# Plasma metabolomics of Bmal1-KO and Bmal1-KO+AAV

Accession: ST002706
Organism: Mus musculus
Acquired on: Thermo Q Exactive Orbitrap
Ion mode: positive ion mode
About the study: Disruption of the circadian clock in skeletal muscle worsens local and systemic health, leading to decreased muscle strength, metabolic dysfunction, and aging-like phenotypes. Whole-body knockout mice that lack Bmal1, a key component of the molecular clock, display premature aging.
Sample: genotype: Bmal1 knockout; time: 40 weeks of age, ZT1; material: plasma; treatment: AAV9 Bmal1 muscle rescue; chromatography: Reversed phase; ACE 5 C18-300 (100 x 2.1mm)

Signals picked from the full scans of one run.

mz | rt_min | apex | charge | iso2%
454.700 | 0.72 | 4.0e5 | - | -
312.774 | 0.72 | 3.9e5 | - | -
498.677 | 0.72 | 3.8e5 | - | -
514.656 | 0.72 | 3.7e5 | - | -
530.630 | 0.72 | 3.4e5 | - | -
418.707 | 0.72 | 3.3e5 | - | -
532.627 | 0.72 | 3.3e5 | - | -
556.634 | 0.72 | 2.9e5 | - | -
151.951 | 0.72 | 2.9e5 | - | -
584.640 | 0.72 | 2.9e5 | - | -
284.001 | 0.72 | 2.8e5 | - | -
370.733 | 0.72 | 2.7e5 | - | -
180.882 | 0.72 | 2.6e5 | - | -
351.988 | 0.72 | 2.5e5 | - | -
658.572 | 0.72 | 2.5e5 | - | -
518.649 | 0.72 | 2.4e5 | - | -
496.679 | 0.72 | 2.4e5 | - | -
233.986 | 0.72 | 2.4e5 | - | -
614.592 | 0.72 | 2.2e5 | - | -
602.611 | 0.72 | 1.9e5 | - | -
268.027 | 0.72 | 1.8e5 | - | -
299.975 | 0.72 | 1.8e5 | - | -
486.650 | 0.72 | 1.7e5 | - | -
512.657 | 0.72 | 1.7e5 | - | -
554.636 | 0.72 | 1.7e5 | - | -
428.736 | 0.72 | 1.6e5 | - | -
486.694 | 0.72 | 1.6e5 | - | -
682.578 | 0.72 | 1.6e5 | - | -
360.749 | 0.72 | 1.5e5 | - | -
580.644 | 0.72 | 1.5e5 | - | -
576.606 | 0.72 | 1.5e5 | - | -
674.546 | 0.72 | 1.5e5 | - | -
618.586 | 0.72 | 1.5e5 | - | -
528.633 | 0.72 | 1.5e5 | - | -
656.574 | 0.72 | 1.4e5 | - | -
732.503 | 0.72 | 1.4e5 | - | -
118.889 | 0.72 | 1.4e5 | - | -
208.972 | 0.72 | 1.3e5 | - | -
302.791 | 0.72 | 1.3e5 | - | -
564.666 | 0.72 | 1.2e5 | - | -
182.880 | 0.72 | 1.2e5 | - | -
181.961 | 0.72 | 1.2e5 | - | -
716.530 | 0.72 | 1.2e5 | - | -
758.508 | 0.72 | 1.1e5 | - | -
356.755 | 0.73 | 9.2e5 | - | -
472.672 | 0.73 | 6.4e5 | - | -
430.688 | 0.73 | 5.8e5 | - | -
120.003 | 0.73 | 5.5e5 | - | -
432.686 | 0.73 | 4.2e5 | - | -
135.977 | 0.73 | 2.9e5 | - | -
598.617 | 0.73 | 2.6e5 | - | -
251.030 | 0.73 | 2.4e5 | - | -
192.998 | 0.73 | 2.4e5 | - | -
336.014 | 0.73 | 1.7e5 | - | -
560.628 | 0.73 | 1.5e5 | - | -
490.645 | 0.73 | 3.3e5 | - | -
470.675 | 0.73 | 2.8e5 | - | -
574.610 | 0.73 | 2.6e5 | - | -
203.931 | 0.73 | 2.3e5 | - | -
572.612 | 0.73 | 2.2e5 | - | -
604.562 | 0.73 | 1.8e5 | - | -
632.566 | 0.73 | 1.7e5 | - | -
179.090 | 0.73 | 1.6e5 | - | -
672.549 | 0.73 | 1.5e5 | - | -
690.523 | 0.73 | 1.4e5 | - | -
634.564 | 0.73 | 1.4e5 | - | -
246.783 | 0.73 | 7.4e5 | - | -
244.786 | 0.73 | 6.8e5 | - | -
488.646 | 0.73 | 3.8e5 | - | -
186.827 | 0.73 | 3.4e5 | - | -
428.691 | 0.73 | 3.1e5 | - | -
476.666 | 0.73 | 2.8e5 | - | -
548.602 | 0.73 | 2.3e5 | - | -
546.605 | 0.73 | 2.3e5 | - | -
606.561 | 0.73 | 2.2e5 | - | -
592.582 | 0.73 | 1.9e5 | - | -
320.715 | 0.73 | 1.9e5 | - | -
534.624 | 0.73 | 1.9e5 | - | -
492.641 | 0.73 | 1.8e5 | - | -
550.599 | 0.73 | 1.8e5 | - | -
236.079 | 0.73 | 1.6e5 | - | -
608.558 | 0.73 | 1.6e5 | - | -
79.990 | 0.73 | 1.5e5 | - | -
664.517 | 0.73 | 1.3e5 | - | -
306.739 | 0.74 | 7.1e5 | - | -
292.762 | 0.74 | 4.3e5 | - | -
142.900 | 0.74 | 3.7e5 | - | -
622.539 | 0.74 | 2.5e5 | - | -
378.674 | 0.74 | 1.9e5 | - | -
620.539 | 0.74 | 1.4e5 | - | -
322.712 | 0.74 | 1.4e5 | - | -
680.493 | 0.74 | 1.2e5 | - | -
448.666 | 0.74 | 1.1e6 | - | -
346.726 | 0.74 | 1.1e6 | - | -
332.749 | 0.74 | 1.0e6 | - | -
462.643 | 0.74 | 1.0e6 | - | -
446.669 | 0.74 | 1.0e6 | - | -
464.640 | 0.74 | 9.6e5 | - | -
328.755 | 0.74 | 9.2e5 | - | -
402.687 | 0.74 | 8.4e5 | - | -
314.778 | 0.74 | 8.4e5 | - | -
348.723 | 0.74 | 7.8e5 | - | -
386.713 | 0.74 | 7.8e5 | - | -
422.655 | 0.74 | 7.6e5 | - | -
302.744 | 0.74 | 7.6e5 | - | -
420.659 | 0.74 | 7.3e5 | - | -
506.624 | 0.74 | 6.9e5 | - | -
372.736 | 0.74 | 6.8e5 | - | -
522.599 | 0.74 | 6.8e5 | - | -
408.679 | 0.74 | 6.6e5 | - | -
392.705 | 0.74 | 6.5e5 | - | -
480.615 | 0.74 | 6.4e5 | - | -
520.602 | 0.74 | 6.3e5 | - | -
504.626 | 0.74 | 6.1e5 | - | -
344.729 | 0.74 | 6.0e5 | - | -
374.731 | 0.74 | 5.9e5 | - | -
538.572 | 0.74 | 5.8e5 | - | -
316.775 | 0.74 | 5.7e5 | - | -
312.781 | 0.74 | 5.7e5 | - | -
478.617 | 0.74 | 5.5e5 | - | -
232.806 | 0.74 | 5.1e5 | - | -
450.663 | 0.74 | 5.0e5 | - | -
466.638 | 0.74 | 5.0e5 | - | -
362.700 | 0.74 | 4.9e5 | - | -
276.788 | 0.74 | 4.8e5 | - | -
76.040 | 0.74 | 4.8e5 | - | -
524.596 | 0.74 | 4.6e5 | - | -
536.575 | 0.74 | 4.5e5 | - | -
334.746 | 0.74 | 4.4e5 | - | -
508.621 | 0.74 | 4.2e5 | - | -
596.530 | 0.74 | 4.2e5 | - | -
364.697 | 0.74 | 4.1e5 | - | -
460.646 | 0.74 | 4.1e5 | - | -
580.557 | 0.74 | 4.1e5 | - | -
444.672 | 0.74 | 4.0e5 | - | -
582.554 | 0.74 | 4.0e5 | - | -
564.583 | 0.74 | 3.9e5 | - | -
424.652 | 0.74 | 3.9e5 | - | -
482.611 | 0.74 | 3.9e5 | - | -
370.739 | 0.74 | 3.6e5 | - | -
540.569 | 0.74 | 3.6e5 | - | -
640.513 | 0.74 | 3.4e5 | - | -
598.528 | 0.74 | 3.4e5 | - | -
418.661 | 0.74 | 3.3e5 | - | -
188.825 | 0.74 | 3.2e5 | - | -
562.584 | 0.74 | 3.1e5 | - | -
638.515 | 0.74 | 3.1e5 | - | -
594.534 | 0.74 | 2.8e5 | - | -
554.546 | 0.74 | 2.8e5 | - | -
360.703 | 0.74 | 2.8e5 | - | -
434.685 | 0.74 | 2.7e5 | - | -
578.559 | 0.74 | 2.7e5 | - | -
376.730 | 0.74 | 2.6e5 | - | -
566.579 | 0.74 | 2.6e5 | - | -
436.633 | 0.74 | 2.6e5 | - | -
656.487 | 0.74 | 2.5e5 | - | -
165.987 | 0.74 | 2.5e5 | - | -
128.031 | 0.74 | 2.5e5 | - | -
654.490 | 0.74 | 2.5e5 | - | -
476.620 | 0.74 | 2.3e5 | - | -
494.590 | 0.74 | 2.2e5 | - | -
624.536 | 0.74 | 2.2e5 | - | -
438.630 | 0.74 | 2.2e5 | - | -
468.635 | 0.74 | 2.1e5 | - | -
612.506 | 0.74 | 2.1e5 | - | -
526.592 | 0.74 | 2.1e5 | - | -
496.588 | 0.74 | 2.0e5 | - | -
308.736 | 0.74 | 1.9e5 | - | -
366.694 | 0.74 | 1.7e5 | - | -
479.744 | 0.74 | 1.7e5 | - | -
502.629 | 0.74 | 1.7e5 | - | -
475.751 | 0.74 | 1.7e5 | - | -
535.708 | 0.74 | 1.6e5 | - | -
542.567 | 0.74 | 1.6e5 | - | -
552.548 | 0.74 | 1.6e5 | - | -
410.676 | 0.74 | 1.5e5 | - | -
403.816 | 0.74 | 1.5e5 | - | -
234.804 | 0.74 | 1.4e5 | - | -
437.761 | 0.74 | 1.4e5 | - | -
642.509 | 0.74 | 1.3e5 | - | -
440.626 | 0.74 | 1.3e5 | - | -
189.935 | 0.74 | 1.3e5 | - | -
145.985 | 0.74 | 1.3e5 | - | -
491.724 | 0.74 | 1.2e5 | - | -
461.774 | 0.74 | 1.1e5 | - | -
109.076 | 0.74 | 1.1e6 | - | -
200.858 | 0.74 | 1.1e6 | - | -
118.086 | 0.74 | 1.1e6 | - | -
184.108 | 0.74 | 8.0e5 | - | -
191.138 | 0.74 | 8.0e5 | - | -
155.042 | 0.74 | 7.7e5 | - | -
157.073 | 0.74 | 7.1e5 | - | -
112.087 | 0.74 | 6.0e5 | - | -
174.848 | 0.74 | 5.7e5 | - | -
129.102 | 0.74 | 4.8e5 | - | -
359.834 | 0.74 | 4.8e5 | - | -
171.016 | 0.74 | 4.2e5 | - | -
158.874 | 0.74 | 3.5e5 | - | -
224.112 | 0.74 | 2.8e5 | - | -
150.013 | 0.74 | 2.6e5 | - | -
350.720 | 0.74 | 2.4e5 | - | -
261.889 | 0.74 | 2.1e5 | - | -
452.659 | 0.74 | 2.1e5 | - | -
177.024 | 0.74 | 1.9e5 | - | -
347.854 | 0.74 | 1.8e5 | - | -
405.813 | 0.74 | 1.6e5 | - | -
104.992 | 0.74 | 1.4e5 | - | -
243.918 | 0.75 | 1.1e6 | - | -
301.876 | 0.75 | 7.7e5 | - | -
392.900 | 0.75 | 7.4e5 | - | -
285.903 | 0.75 | 6.9e5 | - | -
303.872 | 0.75 | 5.9e5 | - | -
510.815 | 0.75 | 5.9e5 | - | -
205.117 | 0.75 | 5.8e5 | - | -
191.102 | 0.75 | 5.5e5 | - | -
287.898 | 0.75 | 5.3e5 | - | -
508.818 | 0.75 | 5.1e5 | - | -
494.841 | 0.75 | 4.9e5 | - | -
245.914 | 0.75 | 3.9e5 | - | -
259.892 | 0.75 | 3.8e5 | - | -
512.812 | 0.75 | 3.5e5 | - | -
187.956 | 0.75 | 3.5e5 | - | -
319.847 | 0.75 | 3.4e5 | - | -
419.790 | 0.75 | 3.2e5 | - | -
377.806 | 0.75 | 3.2e5 | - | -
112.037 | 0.75 | 3.1e5 | - | -
492.844 | 0.75 | 3.0e5 | - | -
222.988 | 0.75 | 3.0e5 | - | -
496.839 | 0.75 | 2.9e5 | - | -
375.808 | 0.75 | 2.7e5 | - | -
396.895 | 0.75 | 2.6e5 | - | -
435.764 | 0.75 | 2.5e5 | - | -
477.749 | 0.75 | 2.4e5 | - | -
149.993 | 0.75 | 2.4e5 | - | -
380.889 | 0.75 | 2.3e5 | - | -
363.829 | 0.75 | 2.2e5 | - | -
493.722 | 0.75 | 1.9e5 | - | -
495.718 | 0.75 | 1.7e5 | - | -
433.766 | 0.75 | 1.6e5 | - | -
553.677 | 0.75 | 1.6e5 | - | -
551.680 | 0.75 | 1.5e5 | - | -
336.940 | 0.75 | 1.0e6 | - | -
278.981 | 0.75 | 9.5e5 | - | -
227.943 | 0.75 | 8.5e5 | - | -
394.899 | 0.75 | 7.2e5 | - | -
164.029 | 0.75 | 5.3e5 | - | -
361.831 | 0.75 | 4.9e5 | - | -
87.044 | 0.75 | 4.4e5 | - | -
380.920 | 0.75 | 3.8e5 | - | -
317.849 | 0.75 | 3.7e5 | - | -
139.111 | 0.75 | 3.3e5 | - | -
343.861 | 0.75 | 3.2e5 | - | -
273.923 | 0.75 | 2.8e5 | - | -
180.003 | 0.75 | 2.8e5 | - | -
99.081 | 0.75 | 2.6e5 | - | -
129.091 | 0.75 | 2.0e5 | - | -
305.870 | 0.75 | 2.0e5 | - | -
421.787 | 0.75 | 1.7e5 | - | -
271.039 | 0.75 | 1.6e5 | - | -
248.999 | 0.75 | 5.9e5 | - | -
499.032 | 0.75 | 4.8e5 | - | -
306.956 | 0.75 | 4.2e5 | - | -
322.962 | 0.75 | 3.9e5 | - | -
229.940 | 0.75 | 3.8e5 | - | -
345.857 | 0.75 | 3.1e5 | - | -
410.003 | 0.75 | 2.8e5 | - | -
322.930 | 0.75 | 2.7e5 | - | -
443.071 | 0.75 | 2.6e5 | - | -
501.029 | 0.75 | 2.4e5 | - | -
308.954 | 0.75 | 1.8e5 | - | -
332.954 | 0.75 | 1.7e5 | - | -
423.981 | 0.75 | 1.6e5 | - | -
328.065 | 0.76 | 9.0e5 | - | -
408.007 | 0.76 | 8.1e5 | - | -
106.050 | 0.76 | 4.8e5 | - | -
123.044 | 0.76 | 4.5e5 | - | -
257.948 | 0.76 | 3.4e5 | - | -
121.065 | 0.76 | 2.0e5 | - | -
380.052 | 0.76 | 1.1e5 | - | -
133.060 | 0.76 | 4.8e5 | - | -
221.152 | 0.76 | 3.1e5 | - | -
108.011 | 0.76 | 2.9e5 | - | -
101.071 | 0.76 | 9.5e5 | - | -
128.017 | 0.76 | 8.9e5 | - | -
84.081 | 0.76 | 6.2e5 | - | -
101.060 | 0.76 | 4.9e5 | - | -
371.100 | 0.76 | 4.5e5 | - | -
168.005 | 0.76 | 3.6e5 | - | -
98.984 | 0.76 | 3.4e5 | - | -
115.075 | 0.76 | 3.2e5 | - | -
125.023 | 0.76 | 1.2e5 | - | -
180.086 | 0.77 | 9.8e5 | - | -
271.081 | 0.77 | 5.0e5 | - | -
184.072 | 0.77 | 4.0e5 | - | -
171.089 | 0.77 | 3.9e5 | - | -
83.061 | 0.77 | 3.3e5 | - | -
113.023 | 0.77 | 3.0e5 | - | -
73.065 | 0.77 | 1.3e5 | - | -
204.086 | 0.77 | 9.4e5 | - | -
106.086 | 0.77 | 7.8e5 | - | -
186.076 | 0.77 | 7.6e5 | - | -
74.060 | 0.77 | 7.6e5 | - | -
119.034 | 0.77 | 7.3e5 | - | -
288.073 | 0.77 | 6.7e5 | - | -
221.063 | 0.77 | 4.7e5 | - | -
282.085 | 0.77 | 3.3e5 | - | -
349.121 | 0.77 | 3.2e5 | - | -
71.050 | 0.77 | 3.0e5 | - | -
227.114 | 0.77 | 2.6e5 | - | -
86.060 | 0.77 | 2.5e5 | - | -
133.049 | 0.77 | 2.4e5 | - | -
365.104 | 0.77 | 1.3e5 | - | -
117.054 | 0.77 | 1.1e6 | - | -
115.039 | 0.77 | 1.0e6 | - | -
87.044 | 0.77 | 1.0e6 | - | -
289.090 | 0.77 | 8.3e5 | - | -
247.058 | 0.77 | 7.8e5 | - | -
168.065 | 0.77 | 5.0e5 | - | -
107.049 | 0.77 | 4.8e5 | - | -
73.029 | 0.77 | 4.5e5 | - | -
101.023 | 0.77 | 2.6e5 | - | -
155.106 | 0.77 | 2.2e5 | - | -
409.110 | 0.77 | 1.2e5 | - | -
413.082 | 0.78 | 2.6e5 | - | -
142.047 | 0.78 | 8.7e5 | - | -
155.010 | 0.78 | 3.7e5 | - | -
429.058 | 0.78 | 3.1e5 | - | -
214.154 | 0.78 | 2.5e5 | - | -
142.947 | 0.78 | 2.2e5 | - | -
154.047 | 0.78 | 1.0e6 | - | -
215.041 | 0.78 | 2.3e5 | - | -
323.010 | 0.78 | 2.3e5 | - | -
89.060 | 0.78 | 1.9e5 | - | -
441.074 | 0.78 | 8.8e5 | - | -
264.972 | 0.78 | 5.4e5 | - | -
322.930 | 0.78 | 3.0e5 | - | -
202.750 | 0.78 | 2.1e5 | - | -
186.053 | 0.78 | 1.9e5 | - | -
380.889 | 0.78 | 1.8e5 | - | -
308.954 | 0.78 | 1.6e5 | - | -
191.031 | 0.78 | 1.2e5 | - | -
407.074 | 0.79 | 1.1e6 | 1 | -
390.104 | 0.79 | 9.6e5 | - | -
392.902 | 0.79 | 4.8e5 | - | -
406.077 | 0.79 | 3.8e5 | - | -
186.942 | 0.79 | 3.3e5 | - | -
499.031 | 0.79 | 3.3e5 | - | -
264.010 | 0.79 | 2.7e5 | - | -
382.886 | 0.79 | 2.2e5 | - | -
215.965 | 0.79 | 2.0e5 | - | -
277.986 | 0.79 | 1.9e5 | - | -
229.048 | 0.79 | 4.6e5 | - | -
170.970 | 0.79 | 4.2e5 | - | -
192.043 | 0.79 | 2.7e5 | - | -
233.062 | 0.79 | 2.5e5 | - | -
100.917 | 0.79 | 1.7e5 | - | -
334.944 | 0.79 | 1.0e6 | - | -
256.820 | 0.79 | 1.0e6 | - | -
140.903 | 0.79 | 9.3e5 | - | -
378.925 | 0.79 | 8.3e5 | - | -
254.824 | 0.79 | 7.7e5 | - | -
376.928 | 0.79 | 7.6e5 | - | -
336.941 | 0.79 | 7.4e5 | - | -
175.058 | 0.79 | 6.5e5 | - | -
274.791 | 0.79 | 6.5e5 | - | -
286.770 | 0.79 | 5.9e5 | - | -
394.900 | 0.79 | 4.7e5 | - | -
192.023 | 0.79 | 4.4e5 | - | -
346.726 | 0.79 | 4.2e5 | - | -
164.029 | 0.79 | 3.5e5 | - | -
468.139 | 0.79 | 3.3e5 | - | -
501.029 | 0.79 | 2.8e5 | - | -
380.921 | 0.79 | 2.8e5 | - | -
494.840 | 0.79 | 2.4e5 | - | -
300.174 | 0.79 | 2.3e5 | - | -
314.777 | 0.79 | 2.0e5 | - | -
392.705 | 0.79 | 1.9e5 | - | -
319.972 | 0.79 | 1.8e5 | - | -
420.659 | 0.79 | 1.7e5 | - | -
446.670 | 0.79 | 1.7e5 | - | -
372.735 | 0.79 | 1.6e5 | - | -
172.851 | 0.80 | 1.1e6 | - | -
270.796 | 0.80 | 9.0e5 | - | -
122.069 | 0.80 | 8.5e5 | - | -
288.768 | 0.80 | 8.0e5 | - | -
132.102 | 0.80 | 7.2e5 | - | -
216.833 | 0.80 | 6.8e5 | - | -
330.752 | 0.80 | 4.9e5 | - | -
388.710 | 0.80 | 3.7e5 | - | -
328.754 | 0.80 | 3.5e5 | - | -
332.748 | 0.80 | 3.3e5 | - | -
258.816 | 0.80 | 3.3e5 | - | -
348.723 | 0.80 | 2.3e5 | - | -
158.875 | 0.80 | 2.2e5 | - | -
185.041 | 0.80 | 2.0e5 | - | -
396.894 | 0.80 | 1.9e5 | - | -
338.937 | 0.80 | 1.9e5 | - | -
492.843 | 0.80 | 1.8e5 | - | -
344.728 | 0.80 | 1.8e5 | - | -
102.091 | 0.80 | 1.8e5 | - | -
